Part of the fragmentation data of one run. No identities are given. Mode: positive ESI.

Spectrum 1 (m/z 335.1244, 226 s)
[
105.037=100
230.076=99
215.029=70
285.072=59
197.017=44
267.061=36
149.064=27
163.032=21
181.044=20
179.007=20
]

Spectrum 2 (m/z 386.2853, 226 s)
[
105.036=100
215.028=76
285.073=57
149.063=53
230.076=50
181.053=44
282.092=40
197.017=39
89.063=37
267.060=33
]

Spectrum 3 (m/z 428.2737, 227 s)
[
89.063=100
133.090=91
73.032=30
102.070=26
177.116=21
233.085=21
87.047=19
124.084=17
80.058=17
105.037=17
]

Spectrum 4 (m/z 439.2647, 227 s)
[
233.084=100
133.090=24
89.062=23
177.117=9
437.263=7
102.071=5
231.105=5
234.088=4
]

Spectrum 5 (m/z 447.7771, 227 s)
[
133.089=100
89.063=89
177.117=49
233.081=41
251.088=30
235.090=26
425.234=26
144.081=26
234.087=23
240.121=20
]

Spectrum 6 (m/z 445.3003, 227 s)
[
233.084=100
234.088=13
133.090=6
89.063=4
]

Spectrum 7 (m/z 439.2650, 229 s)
[
233.084=100
437.262=13
133.090=12
89.062=7
149.062=6
231.106=5
105.036=5
234.089=4
]

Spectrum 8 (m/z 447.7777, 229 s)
[
89.063=100
133.089=92
233.083=42
177.118=32
73.032=31
234.087=28
445.250=24
124.085=23
102.072=18
259.120=17
]

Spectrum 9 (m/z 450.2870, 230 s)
[
89.063=100
133.089=77
177.116=29
102.070=26
80.058=18
73.031=18
87.047=14
124.086=13
275.088=11
233.084=11
]

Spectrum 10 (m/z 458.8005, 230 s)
[
133.089=100
89.063=98
177.117=33
233.085=30
124.083=17
102.070=15
80.057=13
73.031=12
155.103=12
251.168=9
]

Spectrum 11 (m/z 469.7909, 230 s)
[
133.089=100
89.062=88
177.117=53
467.272=35
144.081=21
233.081=21
124.084=18
251.086=17
261.114=16
131.089=16
]

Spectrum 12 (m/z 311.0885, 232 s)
[
156.081=100
156.015=40
108.047=34
311.089=20
92.052=19
245.110=12
154.065=10
218.029=8
155.073=8
173.063=7
]

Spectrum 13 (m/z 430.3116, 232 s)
[
89.062=100
133.088=83
209.074=49
177.115=37
191.063=37
131.110=33
87.084=25
233.082=22
307.148=20
105.036=13
]

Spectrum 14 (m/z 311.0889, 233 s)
[
156.081=100
156.016=39
108.047=38
92.052=22
311.089=18
154.065=11
245.110=11
218.028=8
155.073=8
173.063=8
]

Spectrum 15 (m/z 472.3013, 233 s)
[
133.090=100
89.063=92
102.071=37
80.056=31
124.083=30
177.117=30
233.083=26
261.117=22
265.145=21
131.089=15
]

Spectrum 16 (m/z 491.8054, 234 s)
[
133.089=100
89.062=75
177.116=39
144.080=23
277.105=20
105.037=19
469.263=19
102.070=18
489.278=17
87.047=16
]

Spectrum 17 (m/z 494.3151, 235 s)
[
133.090=100
89.063=94
177.118=36
102.071=31
124.085=31
491.273=22
87.048=18
73.031=17
80.057=14
267.060=13
]

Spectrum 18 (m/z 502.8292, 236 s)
[
133.090=100
89.063=85
177.117=46
501.276=20
102.070=16
124.084=16
87.046=11
144.081=10
221.146=9
134.093=8
]

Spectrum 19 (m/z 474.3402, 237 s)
[
89.063=100
133.090=87
131.111=33
265.148=31
177.115=30
87.084=23
233.086=23
267.163=19
175.139=11
457.313=11
]

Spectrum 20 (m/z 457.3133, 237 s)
[
233.085=100
89.063=24
249.153=19
454.298=16
133.091=12
234.088=10
455.235=7
455.286=7
105.035=6
131.110=4
]

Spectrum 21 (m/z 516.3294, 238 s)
[
133.090=100
305.144=99
89.063=90
177.117=34
318.178=34
124.085=30
102.071=28
87.047=20
233.084=17
73.031=17
]

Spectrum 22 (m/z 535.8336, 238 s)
[
133.090=100
89.063=70
177.117=46
144.082=30
166.094=28
221.142=20
325.135=15
533.309=14
124.085=12
155.104=12
]

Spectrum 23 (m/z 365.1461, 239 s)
[
365.148=100
363.223=53
363.187=38
349.208=35
347.193=35
277.106=24
207.060=21
233.077=17
105.037=16
149.066=16
]

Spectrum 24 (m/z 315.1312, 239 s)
[
149.064=100
105.037=35
107.052=15
150.068=7
133.069=4
]

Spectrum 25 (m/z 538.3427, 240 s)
[
133.090=100
89.062=73
177.117=37
102.071=32
325.133=26
124.085=25
535.303=21
337.114=17
73.032=14
80.057=12
]

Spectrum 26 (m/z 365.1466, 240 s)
[
365.148=100
363.222=48
363.196=42
349.207=32
105.038=23
347.194=19
277.101=19
123.083=16
251.131=12
215.028=11
]

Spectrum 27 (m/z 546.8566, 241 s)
[
337.115=100
133.090=27
89.063=21
338.118=21
233.085=17
177.117=11
545.301=7
102.070=4
]

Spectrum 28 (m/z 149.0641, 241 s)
[
105.040=100
95.052=46
77.042=28
149.064=19
106.046=8
96.057=4
]

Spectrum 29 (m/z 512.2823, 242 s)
[
209.138=100
333.231=43
351.241=33
476.260=28
126.025=22
210.143=18
227.149=15
334.235=12
352.245=11
199.154=10
]

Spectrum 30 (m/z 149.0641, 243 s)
[
105.039=100
95.052=33
77.042=27
149.063=16
106.049=8
]

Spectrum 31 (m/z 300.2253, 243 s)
[
85.031=100
149.064=59
105.036=28
300.226=23
139.115=22
241.149=14
144.106=14
150.066=9
111.121=8
215.030=8
]

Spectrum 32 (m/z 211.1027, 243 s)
[
105.037=100
149.064=45
95.052=12
106.041=7
77.042=5
150.068=4
]

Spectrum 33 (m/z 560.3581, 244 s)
[
133.089=100
89.063=78
337.116=52
177.119=35
349.213=26
124.084=25
351.190=20
349.176=18
233.088=17
102.070=14
]

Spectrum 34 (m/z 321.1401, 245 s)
[
321.139=100
319.158=8
123.083=7
215.029=7
306.221=6
302.217=6
105.040=6
121.068=6
149.104=5
207.112=5
]

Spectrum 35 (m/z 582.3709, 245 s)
[
133.089=100
89.063=74
177.117=27
102.071=26
267.164=25
337.114=21
124.085=20
80.058=19
579.362=15
87.046=11
]

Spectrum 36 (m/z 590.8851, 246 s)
[
133.090=100
89.063=78
177.117=49
589.339=16
337.114=15
124.085=15
221.143=14
102.070=13
365.150=12
155.105=10
]

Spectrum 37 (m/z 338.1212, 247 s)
[
338.121=100
336.199=80
197.018=59
105.037=50
215.028=45
111.085=33
130.064=29
148.119=26
125.103=25
165.098=25
]

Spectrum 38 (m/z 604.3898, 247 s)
[
133.091=100
89.064=86
177.118=39
102.071=35
155.107=19
80.059=18
291.168=16
124.086=14
337.113=12
87.049=10
]

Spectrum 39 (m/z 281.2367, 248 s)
[
263.225=100
281.237=67
235.228=18
264.229=15
152.138=12
165.146=5
]

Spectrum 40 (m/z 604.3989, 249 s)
[
133.093=100
89.065=76
177.123=42
131.113=33
175.143=28
589.411=22
87.086=22
337.125=14
365.153=11
379.195=9
]

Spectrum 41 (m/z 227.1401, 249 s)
[
105.039=100
149.068=91
95.091=70
93.076=66
163.121=63
145.109=56
107.092=56
135.125=53
107.055=37
152.041=31
]

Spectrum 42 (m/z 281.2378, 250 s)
[
263.226=100
281.237=63
235.230=16
264.230=13
152.138=10
165.147=5
]

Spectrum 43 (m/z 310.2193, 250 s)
[
211.087=100
85.034=93
292.243=82
237.105=37
259.126=27
277.138=24
183.091=19
249.105=18
253.099=18
219.092=15
]

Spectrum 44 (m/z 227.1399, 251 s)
[
105.039=100
149.068=81
145.111=25
119.056=23
93.075=22
95.091=18
95.056=16
135.124=16
91.060=15
152.038=14
]

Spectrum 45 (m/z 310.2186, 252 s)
[
211.086=100
85.034=85
292.242=61
225.103=36
237.102=33
249.104=27
277.139=27
259.126=21
123.086=20
149.105=16
]

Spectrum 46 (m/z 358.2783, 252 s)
[
85.034=100
358.277=93
163.084=86
105.039=70
137.139=31
95.091=23
281.189=16
144.110=16
151.119=9
135.125=8
]

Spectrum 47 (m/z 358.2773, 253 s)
[
163.085=100
105.040=78
358.277=54
85.033=40
137.140=19
95.092=17
281.190=13
144.109=12
133.107=11
164.086=10
]

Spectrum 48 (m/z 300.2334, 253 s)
[
85.034=100
247.099=56
221.117=20
265.108=19
241.155=16
229.088=16
203.107=16
300.232=15
105.040=15
150.135=11
]

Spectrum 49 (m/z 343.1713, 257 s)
[
105.039=100
163.084=91
164.087=12
135.085=11
123.086=10
133.107=9
183.111=8
106.042=8
119.090=7
145.072=7
]

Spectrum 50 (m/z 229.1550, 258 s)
[
105.039=100
149.067=72
147.125=16
175.120=15
157.108=14
81.076=13
109.071=10
106.043=10
215.035=10
150.068=9
]

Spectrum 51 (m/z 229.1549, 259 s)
[
105.040=100
149.067=62
119.090=13
105.078=11
215.033=10
150.070=10
147.124=10
95.053=10
179.012=8
197.021=8
]

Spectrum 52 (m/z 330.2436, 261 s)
[
149.067=100
209.127=39
105.039=29
125.066=15
127.118=8
150.069=6
191.117=6
181.131=6
163.119=5
295.205=4
]

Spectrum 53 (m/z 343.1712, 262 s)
[
105.039=100
163.083=92
123.086=14
149.104=14
125.103=13
131.092=12
164.087=11
137.104=8
151.119=8
160.050=7
]

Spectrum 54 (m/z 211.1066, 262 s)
[
105.039=100
149.067=47
95.054=11
77.043=6
106.042=6
]

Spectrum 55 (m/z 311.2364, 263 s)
[
149.067=100
211.085=47
105.038=46
125.101=17
149.103=16
123.087=12
105.075=11
145.109=9
127.118=9
93.075=8
]

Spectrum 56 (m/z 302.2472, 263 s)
[
85.033=100
302.246=21
243.170=21
144.110=18
86.037=11
137.067=11
105.038=10
269.093=7
105.078=6
163.122=6
]

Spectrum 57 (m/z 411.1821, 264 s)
[
351.160=100
411.181=99
291.135=55
149.104=52
131.091=39
409.275=33
231.109=32
211.153=30
409.239=28
193.143=20
]

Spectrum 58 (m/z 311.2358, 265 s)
[
149.067=100
105.039=35
211.084=13
125.102=8
183.090=7
133.105=6
125.066=6
123.086=5
107.091=5
149.103=5
]

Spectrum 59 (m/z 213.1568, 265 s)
[
105.039=100
149.067=39
95.054=11
106.042=10
77.043=6
150.071=5
]

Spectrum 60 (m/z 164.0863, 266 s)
[
105.040=100
95.054=26
77.043=18
106.042=7
]

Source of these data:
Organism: Homo sapiens
Instrument: maXis
Preparation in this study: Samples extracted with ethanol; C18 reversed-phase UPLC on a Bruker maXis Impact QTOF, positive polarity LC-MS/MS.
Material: feces
Clinical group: healthy late preterm infant
Method: C18 RP-UPLC maXis Impact positive mode
